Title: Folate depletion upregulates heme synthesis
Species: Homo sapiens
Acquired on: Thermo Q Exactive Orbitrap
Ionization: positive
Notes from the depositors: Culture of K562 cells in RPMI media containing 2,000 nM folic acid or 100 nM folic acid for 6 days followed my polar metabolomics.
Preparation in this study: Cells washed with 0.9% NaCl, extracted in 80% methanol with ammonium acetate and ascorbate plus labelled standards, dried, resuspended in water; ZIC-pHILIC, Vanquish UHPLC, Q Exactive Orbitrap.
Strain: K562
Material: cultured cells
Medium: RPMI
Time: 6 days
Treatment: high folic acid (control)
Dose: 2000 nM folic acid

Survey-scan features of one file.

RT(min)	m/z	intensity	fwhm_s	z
8.52	260.172	1.5e5	11	-
8.52	263.087	1.2e5	11	-
8.52	113.023	1.2e5	9	-
8.52	221.066	1.1e5	9	-
8.55	127.039	1.3e6	9	-
8.55	220.082	1.2e6	19	-
8.55	163.060	1.1e6	9	-
8.55	162.076	1.1e6	11	-
8.55	233.077	9.7e5	15	-
8.55	182.045	9.5e5	15	-
8.55	201.087	8.0e5	80	-
8.55	97.029	7.5e5	9	-
8.55	192.051	6.0e5	9	-
8.55	144.066	5.5e5	13	-
8.55	208.082	5.2e5	15	-
8.55	213.087	5.1e5	15	-
8.55	218.066	5.1e5	17	-
8.55	154.071	4.5e5	9	-
8.55	174.040	4.1e5	11	-
8.55	109.029	4.0e5	9	-
8.55	236.077	4.0e5	13	-
8.55	257.077	3.9e5	15	-
8.55	214.035	3.8e5	17	-
8.55	338.342	3.6e5	15	-
8.55	169.050	3.5e5	11	-
8.55	503.052	3.3e5	11	-
8.55	246.061	3.2e5	15	-
8.55	162.040	2.9e5	9	-
8.55	151.039	2.9e5	9	-
8.55	164.034	2.9e5	15	-
8.55	232.045	2.5e5	15	-
8.55	202.035	2.4e5	11	-
8.55	144.029	2.3e5	9	-
8.55	256.082	2.1e5	41	-
8.55	139.039	1.9e5	11	-
8.55	185.045	1.8e5	11	-
8.55	132.984	1.8e5	11	-
8.55	123.044	1.6e5	11	-
8.55	100.039	1.6e5	9	-
8.55	117.955	1.4e5	13	-
